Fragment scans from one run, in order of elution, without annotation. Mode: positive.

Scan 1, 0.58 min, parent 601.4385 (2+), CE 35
Trace at m/z 111.7572, 121.5973, 123.3336, 134.3207, 135.6536, 158.9472, 198.1191, 213.0377, 271.5181, 431.3926.
Minor at m/z 133.0860, 177.1116, 214.8261, 221.1382, 237.1434, 311.2114, 360.9312, 439.7771, 457.3293, 497.9701, 730.7952.
Dominant at m/z 173.4604.

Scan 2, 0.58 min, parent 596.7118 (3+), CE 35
Minor at m/z 159.1287, 175.5315, 176.1134, 199.1248, 221.1381, 229.1232, 274.5998, 283.1750, 327.2014, 396.8824, 426.0591, 478.5250, 579.7376, 702.6110, 729.9945, 776.8607, 812.4897, 836.1036, 954.6714, 1038.6562, 1086.7206.
Major at m/z 173.4659, 177.1116.
Dominant at m/z 173.4564, 579.4815.

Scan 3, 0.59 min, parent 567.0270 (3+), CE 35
Trace at m/z 143.9797, 158.9635, 163.2182, 196.8795, 218.5890, 220.4992.
Minor at m/z 164.9203, 173.4665, 226.9517, 243.1506, 246.2370, 294.8789, 300.2441, 309.1919, 341.7511, 362.9260, 613.9640, 649.1213, 817.3718, 826.9354.
Major at m/z 177.1120, 221.1382, 362.8663.
Dominant at m/z 173.4575.

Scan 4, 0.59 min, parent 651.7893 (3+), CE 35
Trace at m/z 155.4360, 163.0830, 172.6976, 199.1248, 206.5302, 273.4086, 341.3396, 348.0357, 1242.2424, 1257.9030, 1356.1405, 1876.0090.
Minor at m/z 177.1119, 1256.8998.
Dominant at m/z 173.4596.

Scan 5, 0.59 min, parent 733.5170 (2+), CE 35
Minor at m/z 129.3845, 131.3178, 134.0889, 140.6888, 144.4180, 147.3374, 147.3476, 147.3663, 147.3763, 150.8852, 198.3382, 217.4422, 221.1381, 222.8083, 228.3515, 314.5377, 385.0696, 468.0180, 549.2587, 725.7550, 765.8055, 974.7078, 1113.9552, 1319.2015, 1320.3652.
Major at m/z 147.3561, 177.1118.
Dominant at m/z 133.0857, 173.4576.

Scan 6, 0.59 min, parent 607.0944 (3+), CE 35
Minor at m/z 146.6685, 156.3117, 159.1010, 161.1162, 194.5764, 200.1859, 243.1505, 270.6891, 360.5882, 479.1105, 626.7374, 718.9994, 904.6996, 942.6853, 1130.0911, 1178.1011, 1374.0287.
Major at m/z 173.4658, 199.1250, 221.1382, 591.3586, 1168.8412, 1169.8445.
Dominant at m/z 173.4562, 177.1119.

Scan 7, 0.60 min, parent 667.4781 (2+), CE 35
Trace at m/z 121.2672, 130.1230, 134.0889, 139.0092, 139.7548, 143.9144, 147.3196, 147.3292, 147.4440, 161.5232, 178.1150, 190.1240, 216.3455, 401.2167, 533.9609, 773.1729, 788.8156, 1098.7980.
Minor at m/z 147.3392, 147.3490, 147.3593, 147.3683, 173.4648, 194.7306, 199.1248, 313.3085, 381.0943, 669.4182, 804.0913, 996.4987, 1142.8385.
Major at m/z 173.4555, 177.1117.
Dominant at m/z 133.0857.

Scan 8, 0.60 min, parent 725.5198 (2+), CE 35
Trace at m/z 143.7451, 155.0990, 161.1170, 167.0535, 175.0963, 195.0663, 210.5998, 229.6509, 309.1902, 325.8478, 327.2014, 397.2444, 416.0017, 420.8394, 431.5988, 442.9316, 480.1263, 524.4105, 590.8615, 717.5016, 900.5431, 987.5895, 1081.7993, 1168.8435, 1202.7140, 1257.9038, 1316.8296.
Minor at m/z 199.1247, 221.1382, 341.3419, 353.2164, 385.3679, 725.5164.
Major at m/z 173.4595, 177.1117.
Dominant at m/z 133.0856.

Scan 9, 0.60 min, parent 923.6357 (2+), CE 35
Trace at m/z 176.9937, 177.9409, 187.4010, 199.6279, 226.1395, 232.7530, 269.1064, 344.6032, 929.3277.
Minor at m/z 177.1117, 716.9747, 717.9946, 1737.3171.
Dominant at m/z 173.4608.

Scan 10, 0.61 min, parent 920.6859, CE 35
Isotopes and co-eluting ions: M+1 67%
Minor at m/z 117.0907, 120.1192, 148.8769.
Major at m/z 114.0822, 129.8858, 153.1462, 169.8565, 177.1123, 318.3435, 346.7292, 609.5518, 648.0170.
Dominant at m/z 133.0856.

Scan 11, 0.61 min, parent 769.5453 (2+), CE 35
Trace at m/z 131.0698, 132.4361, 140.1899, 145.3572, 146.0935, 280.3346.
Minor at m/z 205.4117, 221.1371, 224.7393, 307.0143, 434.0876, 560.2431, 598.7099, 1133.1587.
Major at m/z 173.4560, 173.4654, 177.1118.
Dominant at m/z 133.0856.

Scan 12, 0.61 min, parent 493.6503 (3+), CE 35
Trace at m/z 129.2216, 134.2338, 136.0916, 139.8387, 146.0708.
Minor at m/z 146.6195, 155.0991, 180.6469, 190.4086, 221.1377, 222.3725, 275.2514, 283.1746, 285.5178, 304.5863, 343.4511, 350.8882, 365.3767, 413.0857, 456.3188, 599.2645, 606.4794, 764.5632, 801.2665.
Major at m/z 133.0856, 177.1120.
Dominant at m/z 173.4580.

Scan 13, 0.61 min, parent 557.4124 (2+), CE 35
Trace at m/z 105.3985, 107.5389, 108.2196, 142.9387.
Minor at m/z 117.0908, 125.3898, 130.9690, 131.0699, 200.1631, 219.1421, 254.7269, 281.1289, 284.0946, 391.6728, 824.2433.
Major at m/z 133.0856, 173.4548, 177.1120.
Dominant at m/z 173.4642.

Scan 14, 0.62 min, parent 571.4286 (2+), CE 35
Trace at m/z 117.0910, 131.0695, 159.6407, 162.6624, 168.4818, 169.5489, 172.6630, 176.3948, 208.8946, 220.2796, 246.6713, 264.4990, 285.7258, 294.1930.
Minor at m/z 134.0887, 164.9198, 221.1383, 232.9079, 283.1737, 300.8952, 328.0597, 334.4245, 342.6762, 368.8225, 371.2276, 373.2325, 390.8132, 436.8088, 555.4354, 573.3588, 573.4340, 742.4745, 1044.4142.
Major at m/z 177.1117.
Dominant at m/z 133.0856, 173.4581.

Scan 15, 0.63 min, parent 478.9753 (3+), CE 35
Trace at m/z 124.3592, 136.1443, 178.7576.
Minor at m/z 159.1004, 299.7639, 351.2514, 358.7424, 389.5296, 391.7576, 399.3509, 496.7553, 520.1274, 524.5063, 663.9605, 827.7499, 1335.4934.
Major at m/z 133.0856, 173.4545, 177.1116.
Dominant at m/z 173.4640.

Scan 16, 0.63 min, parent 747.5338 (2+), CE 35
Trace at m/z 131.0699, 134.0888, 161.1168, 175.0958, 229.6508, 265.1643, 283.1744, 309.1897, 353.2172, 397.2420, 548.3341, 739.0175, 784.4907, 916.5628, 943.5760, 960.5893, 961.5933, 1004.6185, 1037.7755, 1048.6426, 1124.8169, 1125.8179, 1169.8451, 1256.8888, 1300.9281, 1301.9247.
Minor at m/z 173.4546, 199.1250, 221.1378, 341.3412, 385.3673, 739.5200, 1168.8512.
Major at m/z 173.4641, 177.1117.
Dominant at m/z 133.0856.

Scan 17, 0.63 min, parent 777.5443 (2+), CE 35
Trace at m/z 131.0701, 134.0888, 175.0962, 239.1476, 265.1642, 269.2826, 283.1749, 309.1902, 314.3130, 352.0573, 357.3359, 551.4518, 564.5384, 749.2842, 760.5453, 769.0292, 769.5279, 865.1085, 871.5227, 1004.6187, 1048.6495, 1093.6787, 1096.7914, 1127.0254, 1136.6990, 1181.7151, 1184.8425, 1229.8699, 1425.0344.
Minor at m/z 199.1250, 221.1378, 313.3098, 353.2171.
Major at m/z 173.4619, 177.1117.
Dominant at m/z 133.0856.

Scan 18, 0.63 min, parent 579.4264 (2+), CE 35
Trace at m/z 134.0890, 155.0988, 173.4536, 175.0958, 210.2275, 221.3372, 239.1489, 265.1643, 283.1746, 313.3102, 353.2167, 357.3343, 429.0806, 450.2738, 468.9517, 570.9140, 608.3817, 627.3890, 635.3834, 652.4099, 670.3997, 679.4115, 688.8037, 767.9422, 858.6537, 876.6606, 921.6951, 1067.0421.
Minor at m/z 117.0906, 199.1251, 784.4888, 964.7078.
Major at m/z 173.4629, 177.1118, 221.1378.
Dominant at m/z 133.0856.

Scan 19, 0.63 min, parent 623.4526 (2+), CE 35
Trace at m/z 124.0801, 131.0699, 177.6146, 178.1150, 199.1246, 243.1512, 265.1651, 283.1743, 309.1898, 313.3103, 322.5492, 353.2169, 357.3366, 358.3399, 362.8651, 615.4349, 724.4411, 741.4673, 768.4659, 774.4553, 785.4828, 829.5150, 856.5191, 872.5369, 921.6767, 965.7082, 1010.7397, 1053.7626, 1097.7869.
Minor at m/z 117.0906, 134.0890, 221.1379, 1009.7386.
Major at m/z 173.4575, 177.1117.
Dominant at m/z 133.0856.

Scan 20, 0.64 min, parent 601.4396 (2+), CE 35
Trace at m/z 131.0699, 147.3385, 147.3485, 147.3680, 147.3781, 155.0986, 173.4543, 178.1155, 199.1248, 229.6513, 243.1506, 283.1757, 287.9584, 313.3093, 327.2032, 357.3355, 417.2593, 472.7926, 473.2928, 559.3596, 585.4478, 593.4259, 636.3890, 783.1116, 829.5198, 921.6845, 965.7225, 966.7068, 1009.7478.
Minor at m/z 117.0907, 134.0889, 147.3580, 173.4635, 221.1381.
Major at m/z 177.1118.
Dominant at m/z 133.0856.

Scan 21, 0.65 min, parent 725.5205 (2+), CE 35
Trace at m/z 131.0702, 148.9327, 152.6183, 153.3221, 155.5456, 175.0963, 199.8473, 207.2403, 218.4350, 243.1513, 249.3317, 255.6105, 283.1751, 385.3699, 394.9557, 397.2425, 553.5472, 644.4992, 907.8339, 1081.7963.
Minor at m/z 134.0893, 178.1149, 221.1381, 309.1905, 341.3410, 717.5142, 718.0125, 1213.8706.
Major at m/z 173.4588, 177.1118.
Dominant at m/z 133.0856.

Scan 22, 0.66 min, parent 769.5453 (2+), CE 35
Trace at m/z 131.0698, 150.3346, 175.0964, 177.0453, 188.1791, 194.1051, 286.3020, 308.2166, 315.1492, 388.8988, 404.5916, 501.5898, 907.3831, 907.4835, 1048.6411.
Minor at m/z 199.1250, 221.1382, 229.6509, 243.1506, 341.3413, 385.3670, 397.2430, 581.3842, 761.0261, 761.5371, 769.5399, 872.5389, 1212.8800, 1213.8767, 1257.9047, 1301.9310.
Major at m/z 173.4581, 177.1118.
Dominant at m/z 133.0856.

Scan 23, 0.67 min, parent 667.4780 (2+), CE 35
Trace at m/z 121.2854, 135.4870, 146.3974, 147.1131, 173.3047, 206.8456, 480.9903, 630.1625, 1076.4670.
Minor at m/z 212.1311, 221.1376, 313.3093, 363.3964, 500.2348, 593.6414.
Major at m/z 177.1117.
Dominant at m/z 133.0855, 173.4587.

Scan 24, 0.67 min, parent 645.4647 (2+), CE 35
Trace at m/z 115.6247, 119.2254, 123.8826, 129.7969, 161.9841, 181.7851.
Minor at m/z 143.1022, 173.4528, 190.9334, 221.1382, 225.5416, 540.3023, 886.7747, 925.9611, 1063.2915, 1090.4786.
Major at m/z 133.0856, 177.1118.
Dominant at m/z 173.4627.

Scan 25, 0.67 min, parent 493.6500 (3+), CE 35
Trace at m/z 131.0701, 140.8097, 152.1532, 197.3375, 199.1250, 218.8971, 225.6849, 264.5169, 271.7080, 278.5323, 341.4593, 427.7695, 459.9680, 520.7515, 556.6334.
Minor at m/z 177.1119, 221.1378, 283.1753.
Major at m/z 133.0857, 173.4545.
Dominant at m/z 173.4641.

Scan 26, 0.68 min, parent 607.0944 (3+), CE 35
Trace at m/z 148.8894, 149.4501, 155.0988, 167.5569, 175.0961, 185.1402, 229.6513, 281.0278, 385.3699, 424.0081, 461.5595, 591.3588, 921.4390, 956.6730, 1053.3693.
Minor at m/z 199.1248, 221.1379, 243.1514, 283.1744, 327.2020, 341.3428, 1169.8492.
Major at m/z 177.1118, 1168.8484.
Dominant at m/z 173.4601.

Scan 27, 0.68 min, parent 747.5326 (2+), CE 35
Trace at m/z 127.1070, 131.0699, 137.8738, 154.6187, 159.0029, 159.7063, 170.6403, 172.0645, 368.6755, 380.4043, 443.0732, 627.1352, 731.5305, 809.2437, 873.5382.
Minor at m/z 134.0887, 173.4532, 178.1152, 221.1382, 341.3408, 740.0221, 749.5377.
Major at m/z 177.1117.
Dominant at m/z 133.0856, 173.4628.

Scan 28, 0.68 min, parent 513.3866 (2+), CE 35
Trace at m/z 108.5027, 131.0701, 131.7153, 134.0887, 163.0036, 164.9258, 171.7897, 192.7012, 205.0503, 209.7774, 256.9741, 324.0456, 327.1999, 368.6523, 528.2778.
Minor at m/z 117.0907, 221.1378, 227.7153, 271.1496, 283.1746, 286.1811, 292.2673, 329.2065, 367.6324, 384.2359, 393.9403, 471.7946, 497.3970, 505.3746, 631.0149, 877.6572, 890.2758.
Major at m/z 173.4549, 173.4644, 177.1118.
Dominant at m/z 133.0856.

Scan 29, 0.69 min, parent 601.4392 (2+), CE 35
Trace at m/z 134.0889, 173.4538, 178.1149, 207.6382, 229.6513, 243.1518, 251.6649, 274.1799, 309.1908, 313.3091, 353.2166, 357.3360, 417.2602, 481.3032, 591.3560, 593.4271, 679.4139, 723.4382, 724.4436, 785.4929, 789.6021, 829.5121, 832.6315, 877.6636, 1009.7425, 1078.1895.
Minor at m/z 117.0907, 199.1248, 221.1380, 265.1642, 283.1743, 921.6887, 965.7043.
Major at m/z 173.4629, 177.1117.
Dominant at m/z 133.0856.

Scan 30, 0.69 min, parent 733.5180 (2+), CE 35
Trace at m/z 131.1823, 133.5048, 133.7695, 145.0735, 170.0110, 178.1151, 238.0151, 238.7582, 245.4320, 323.7292, 323.7950, 341.3399, 393.6013.
Minor at m/z 131.0703, 134.0888, 173.4543, 199.1244, 221.1390, 313.3112, 468.5917, 726.0050, 726.5054, 1020.9898.
Major at m/z 173.4635, 177.1116.
Dominant at m/z 133.0856.

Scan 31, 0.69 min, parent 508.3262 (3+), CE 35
Trace at m/z 131.0699, 149.6768, 161.8623, 164.9359, 182.0881, 186.6745, 283.1736, 292.8158, 296.4944, 343.5172.
Minor at m/z 147.3419, 147.3514, 147.3706, 147.3807, 199.1250, 221.1380, 243.1517, 323.1638, 414.4929, 463.4004, 661.5622, 679.4161, 690.8149, 797.6311, 814.8986, 835.2091, 838.3950, 1005.4367, 1243.1340, 1243.2942, 1375.8258.
Major at m/z 147.3620, 177.1118, 491.4295.
Dominant at m/z 133.0856, 173.4608.

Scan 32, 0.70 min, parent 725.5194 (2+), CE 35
Trace at m/z 132.4928, 132.7898, 132.8380, 134.9501, 146.8322, 147.7053, 148.2237, 149.4225, 150.3576, 161.9266, 169.7896, 175.0962, 176.3979, 199.1254, 240.1522, 245.3628, 265.1636, 338.2705, 370.1098, 513.7298, 636.8192, 872.5413, 1080.7819, 1125.8156, 1257.8922, 1415.8348.
Minor at m/z 177.1117, 221.1381, 283.1738, 341.3411, 725.5229, 960.5942.
Dominant at m/z 133.0856, 173.4607.

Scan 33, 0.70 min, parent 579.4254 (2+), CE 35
Minor at m/z 112.8565, 117.0906, 127.1517, 134.0888, 137.5900, 154.2356, 159.6136, 194.4045, 195.7516, 206.3112, 211.6942, 221.1379, 221.6397, 256.6935, 388.1258, 389.9680, 558.1401, 690.3799, 1127.8318.
Major at m/z 173.4544, 177.1118.
Dominant at m/z 133.0856, 173.4637.

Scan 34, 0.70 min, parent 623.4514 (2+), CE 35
Minor at m/z 113.5565, 118.4306, 119.3763, 127.6899, 134.3494, 139.6056, 141.0085, 155.1858, 163.1163, 163.6803, 177.5408, 211.5900, 293.5011, 293.5955, 298.0748, 303.2473, 310.7469, 398.4674, 437.2872, 465.7140, 469.0913, 516.2971, 695.0687, 917.5588.
Major at m/z 177.1121.
Dominant at m/z 133.0856, 173.4555, 173.4653.

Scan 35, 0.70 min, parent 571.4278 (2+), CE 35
Minor at m/z 111.1162, 111.6785, 113.0858, 113.9316, 119.1609, 121.8691, 121.9487, 123.2087, 126.4206, 131.3052, 132.2940, 134.0890, 136.1902, 142.4545, 164.9198, 178.1146, 192.7045, 221.1380, 256.2055, 317.1183, 368.8840, 436.8694, 458.8023, 523.6213, 636.3817, 647.0298, 797.0695, 936.7841, 1074.1520.
Major at m/z 173.4654, 177.1119, 232.9076, 300.8955, 368.8231.
Dominant at m/z 133.0856, 173.4560.

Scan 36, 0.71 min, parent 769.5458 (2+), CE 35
Trace at m/z 131.0701, 161.1172, 174.2908, 175.0961, 196.3835, 265.1645, 275.4779, 283.1740, 293.3172, 309.1915, 352.9850, 353.2171, 354.8971, 397.2440, 397.6221, 514.6915, 685.0241, 773.3231, 1100.8945, 1213.8800, 1257.9049, 1451.8383.
Minor at m/z 199.1249, 221.1381, 243.1504, 341.3416, 385.3678, 761.5334, 769.5469, 960.5898, 961.5933, 1212.8750, 1300.9271.
Dominant at m/z 133.0856, 173.4584, 177.1118.

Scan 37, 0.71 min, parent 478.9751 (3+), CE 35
Minor at m/z 135.7342, 138.0828, 147.2588, 147.3322, 147.3406, 147.3512, 147.3712, 147.3802, 151.5513, 187.4782, 191.6279, 205.1715, 221.1384, 259.3553, 300.9044, 436.0520, 555.3078, 1203.5916.
Major at m/z 147.3610, 173.4541, 177.1120.
Dominant at m/z 133.0856, 173.4632.

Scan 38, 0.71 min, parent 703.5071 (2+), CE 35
Trace at m/z 124.2207, 134.0892, 147.7560, 160.0308, 162.5056, 178.1146, 178.3468, 195.9957, 199.1254, 200.2431, 208.0172, 248.3058, 290.0047, 294.1236, 614.8989, 617.4895, 690.5573, 807.1727, 844.6422, 870.8416, 897.4248, 928.0720, 1081.7935, 1219.5219, 1384.1520.
Minor at m/z 131.0698, 173.4544, 221.1379, 686.5076.
Major at m/z 173.4636, 177.1118.
Dominant at m/z 133.0856.

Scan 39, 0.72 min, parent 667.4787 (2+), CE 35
Trace at m/z 124.4024, 125.4638, 148.9013, 162.3589, 202.6677.
Minor at m/z 139.4722, 164.3388, 165.5741, 199.1250, 216.2775, 218.5715, 313.3099, 357.3375, 456.5253, 934.4439, 1182.4520.
Major at m/z 173.4658, 177.1118, 221.1383.
Dominant at m/z 133.0856, 173.4564.

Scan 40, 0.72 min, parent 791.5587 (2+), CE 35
Trace at m/z 144.5130, 146.6190, 173.6297, 184.3871, 188.3507, 219.1225, 226.5886, 251.6643, 252.1041, 265.1647, 272.7181, 273.4371, 283.1743, 309.1911, 344.2463, 392.2624, 947.0861.
Minor at m/z 134.0889, 178.1152, 199.1251, 221.1379, 385.3671.
Major at m/z 177.1118.
Dominant at m/z 133.0856, 173.4601.

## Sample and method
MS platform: Obitrap ID-X Tribrid
Run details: method: reversed-phase C18, positive ESI, lipidomics; run type: pooled QC; material: Bone
Study: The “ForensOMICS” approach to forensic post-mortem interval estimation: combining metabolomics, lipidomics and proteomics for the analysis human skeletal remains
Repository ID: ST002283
